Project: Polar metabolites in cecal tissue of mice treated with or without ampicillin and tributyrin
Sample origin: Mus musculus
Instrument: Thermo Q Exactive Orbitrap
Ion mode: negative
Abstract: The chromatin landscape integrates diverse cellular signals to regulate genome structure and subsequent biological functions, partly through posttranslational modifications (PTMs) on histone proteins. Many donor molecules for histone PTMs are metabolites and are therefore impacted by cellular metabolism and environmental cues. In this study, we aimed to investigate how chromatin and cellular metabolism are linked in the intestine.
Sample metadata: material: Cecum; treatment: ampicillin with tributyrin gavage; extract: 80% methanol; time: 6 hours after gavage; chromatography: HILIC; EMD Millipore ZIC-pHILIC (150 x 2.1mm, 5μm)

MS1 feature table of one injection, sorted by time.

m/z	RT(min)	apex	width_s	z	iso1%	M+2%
753.564	3.36	5.7e4	110	-	-	-
61.009	3.38	7.8e4	9	-	-	-
774.545	3.42	1.7e5	97	1	56	-
843.560	3.42	1.6e5	73	-	-	-
153.019	3.44	1.7e5	15	-	-	-
213.150	3.44	6.5e4	18	-	-	-
792.542	3.45	1.6e5	111	-	-	-
741.528	3.45	1.4e5	71	-	-	-
739.512	3.45	1.2e5	68	-	-	-
768.550	3.45	1.1e5	115	-	-	-
721.505	3.45	1.0e5	66	-	-	-
60.977	3.47	1.4e5	9	-	-	-
137.083	3.47	5.8e4	77	-	-	-
111.009	3.47	5.0e4	22	-	-	-
555.273	3.48	3.7e5	24	1	32	-
727.552	3.48	9.6e4	113	-	-	-
725.536	3.48	9.5e4	75	-	-	-
871.591	3.48	9.0e4	62	1	54	-
840.540	3.48	6.7e4	77	-	-	-
672.498	3.48	5.9e4	66	-	-	-
503.265	3.48	5.7e4	22	-	-	-
472.336	3.48	5.1e4	27	-	-	-
61.008	3.50	1.5e5	9	-	-	-
211.084	3.50	7.7e4	59	-	-	-
256.101	3.50	6.8e4	15	-	-	-
819.560	3.51	4.4e5	111	-	-	-
821.575	3.51	3.4e5	111	-	-	-
621.401	3.51	3.3e5	33	1	43	-
509.289	3.51	1.3e5	27	-	-	-
773.533	3.51	9.6e4	88	-	-	-
736.493	3.51	9.5e4	69	1	48	-
471.333	3.54	1.6e5	27	-	-	-
72.988	3.57	1.6e5	9	-	-	-
202.054	3.57	7.7e4	20	-	-	-
93.009	3.57	5.5e4	15	-	-	-
507.273	3.57	1.3e5	29	-	-	-
114.936	3.60	6.3e4	18	-	-	-
623.416	3.60	6.3e4	33	-	-	-
61.009	3.63	1.4e5	5	-	-	-
242.997	3.63	5.4e4	15	-	-	-
868.573	3.63	1.0e5	77	-	-	-
717.528	3.63	7.9e4	82	-	-	-
125.036	3.66	2.7e5	46	-	-	-
844.572	3.66	2.6e5	113	1	47	-
495.279	3.66	7.2e4	27	-	-	-
91.030	3.69	4.7e5	7	-	-	-
68.014	3.69	3.9e5	7	-	-	-
66.010	3.69	3.7e5	7	-	-	-
90.010	3.69	1.9e5	7	-	-	-
122.036	3.69	1.9e5	7	-	-	-
67.030	3.69	9.3e4	7	-	-	-
79.030	3.69	6.2e4	5	-	-	-
80.026	3.69	5.6e4	5	-	-	-
200.094	3.69	5.6e4	5	-	-	-
846.587	3.69	3.9e5	111	-	-	-
483.273	3.69	1.8e5	27	-	-	-
466.308	3.69	1.1e5	111	1	13	-
866.556	3.69	8.9e4	71	-	-	-
816.541	3.69	8.8e4	97	-	-	-
72.988	3.72	1.7e5	29	-	-	-
121.030	3.72	1.3e5	42	-	-	-
793.546	3.72	7.2e4	77	-	-	-
607.386	3.72	5.4e4	31	1	44	-
144.992	3.78	7.4e4	26	-	-	-
822.578	3.78	1.0e5	110	-	-	-
125.036	3.81	3.1e5	16	-	-	-
195.030	3.81	6.9e4	15	-	-	-
84.020	3.81	5.3e4	13	-	-	-
118.041	3.84	4.6e5	13	-	-	-
147.068	3.84	4.3e5	13	-	-	-
159.068	3.84	3.8e5	11	-	-	-
171.068	3.84	3.7e5	11	-	-	-
163.063	3.84	3.7e5	11	-	-	-
157.052	3.84	3.6e5	13	-	-	-
82.030	3.84	3.6e5	31	-	-	-
136.052	3.84	3.4e5	13	-	-	-
186.078	3.84	3.4e5	13	-	-	-
134.036	3.84	3.3e5	20	-	-	-
150.067	3.84	3.2e5	11	-	-	-
122.036	3.84	3.0e5	7	-	-	-
148.052	3.84	3.0e5	13	-	-	-
105.046	3.84	2.9e5	13	-	-	-
123.056	3.84	2.9e5	18	1	8	-
124.052	3.84	2.8e5	13	-	-	-
108.057	3.84	2.8e5	13	-	-	-
96.057	3.84	2.7e5	13	-	-	-
172.063	3.84	2.5e5	11	-	-	-
144.057	3.84	2.3e5	11	-	-	-
134.072	3.84	2.3e5	13	-	-	-
108.020	3.84	2.2e5	13	-	-	-
90.010	3.84	2.2e5	13	-	-	-
173.083	3.84	2.1e5	13	-	-	-
81.046	3.84	2.0e5	13	-	-	-
198.079	3.84	2.0e5	11	-	-	-
146.072	3.84	1.9e5	13	-	-	-
116.025	3.84	1.9e5	9	-	-	-
149.047	3.84	1.6e5	11	-	-	-
161.083	3.84	1.6e5	13	-	-	-
177.078	3.84	1.5e5	11	-	-	-
162.067	3.84	1.5e5	13	-	-	-
135.068	3.84	1.5e5	13	-	-	-
162.079	3.84	1.4e5	11	-	-	-
213.089	3.84	1.3e5	11	-	-	-
200.094	3.84	1.3e5	11	-	-	-
189.078	3.84	1.3e5	11	-	-	-
119.062	3.84	1.3e5	11	-	-	-
61.008	3.84	1.2e5	5	-	-	-
158.047	3.84	1.2e5	11	-	-	-
190.073	3.84	1.2e5	11	-	-	-
94.041	3.84	1.2e5	11	-	-	-
202.073	3.84	1.2e5	11	-	-	-
225.089	3.84	1.2e5	11	-	-	-
104.026	3.84	1.2e5	5	-	-	-
160.063	3.84	1.1e5	11	-	-	-
123.068	3.84	1.1e5	11	-	-	-
184.063	3.84	1.1e5	11	-	-	-
98.036	3.84	1.1e5	20	-	-	-
135.031	3.84	1.0e5	13	-	-	-
185.083	3.84	1.0e5	11	-	-	-
89.015	3.84	9.5e4	11	-	-	-
119.036	3.84	9.2e4	7	-	-	-
160.052	3.84	8.7e4	11	-	-	-
188.094	3.84	8.2e4	13	-	-	-
187.062	3.84	7.9e4	13	-	-	-
199.074	3.84	7.9e4	9	-	-	-
173.047	3.84	7.9e4	11	-	-	-
191.057	3.84	7.8e4	18	-	-	-
210.079	3.84	7.8e4	11	-	-	-
158.072	3.84	7.3e4	11	-	-	-
164.047	3.84	6.9e4	15	-	-	-
156.057	3.84	6.7e4	11	-	-	-
201.089	3.84	6.6e4	9	-	-	-
216.089	3.84	6.6e4	11	-	-	-
212.094	3.84	6.6e4	13	-	-	-
187.074	3.84	6.5e4	9	-	-	-
140.047	3.84	6.4e4	11	-	-	-
152.047	3.84	6.0e4	13	-	-	-
239.105	3.84	5.9e4	9	-	-	-
211.074	3.84	5.8e4	9	-	-	-
135.056	3.84	5.8e4	11	-	-	-
127.051	3.84	5.7e4	48	-	-	-
164.083	3.84	5.6e4	18	-	-	-
201.078	3.84	5.5e4	15	-	-	-
228.089	3.84	5.5e4	9	-	-	-
204.089	3.84	5.5e4	11	-	-	-
227.105	3.84	5.4e4	9	-	-	-
230.104	3.84	5.4e4	17	-	-	-
138.031	3.84	5.3e4	20	-	-	-
847.591	3.84	1.9e5	113	-	-	-
129.092	3.87	1.0e5	44	-	-	-
119.025	3.87	6.1e4	13	-	-	-
98.949	3.90	3.9e5	11	-	-	-
175.063	3.90	1.8e5	11	-	-	-
100.946	3.90	1.3e5	13	-	-	-
93.009	3.90	1.2e5	6	-	-	-
174.078	3.90	1.2e5	11	-	-	-
108.040	3.90	1.0e5	13	-	-	-
104.026	3.90	9.6e4	7	-	-	-
148.063	3.90	8.9e4	11	-	-	-
120.020	3.90	7.7e4	13	-	-	-
146.036	3.90	7.5e4	13	-	-	-
241.039	3.90	7.3e4	13	-	-	-
117.021	3.90	7.2e4	11	-	-	-
151.063	3.90	5.2e4	9	-	-	-
137.047	3.90	5.2e4	11	-	-	-
139.051	3.90	5.1e4	15	-	-	-
191.094	3.90	5.1e4	11	-	-	-
189.089	3.90	5.1e4	11	-	-	-
99.020	3.93	2.3e5	33	-	-	-
86.025	3.93	1.4e5	245	-	-	-
187.134	3.93	9.3e4	17	-	-	-
123.020	3.93	5.8e4	18	-	-	-
147.031	3.93	5.6e4	13	-	-	-
166.062	3.93	5.1e4	17	-	-	-
616.471	3.94	9.1e4	79	-	-	-
538.321	3.94	5.7e4	35	1	43	-
165.019	3.96	5.6e4	89	-	-	-
261.007	3.96	5.1e4	15	-	-	-
764.565	3.97	1.9e5	77	-	-	-
68.996	3.99	3.3e5	13	-	-	-
60.977	3.99	1.4e5	33	-	-	-
206.997	3.99	6.9e4	13	-	-	-
258.117	3.99	6.9e4	20	-	-	-
869.555	4.00	1.2e5	29	-	-	-
871.574	4.00	6.7e4	20	-	-	-
253.108	4.02	2.6e5	17	1	11	-
314.034	4.02	1.7e5	15	-	-	-
476.278	4.03	8.2e4	29	-	-	-
867.540	4.03	5.5e4	20	-	-	-
187.098	4.05	7.3e4	17	-	-	-
169.087	4.05	5.7e4	15	-	-	-
203.002	4.05	5.2e4	11	-	-	-
843.541	4.06	8.6e4	18	-	-	-
61.008	4.08	1.3e5	13	-	-	-
135.945	4.08	1.0e5	57	-	-	-
347.070	4.08	7.3e4	20	-	-	-
115.040	4.11	1.2e5	169	-	-	-
155.071	4.11	1.0e5	13	-	-	-
196.025	4.11	1.0e5	15	-	-	-
206.028	4.11	7.6e4	22	-	-	-
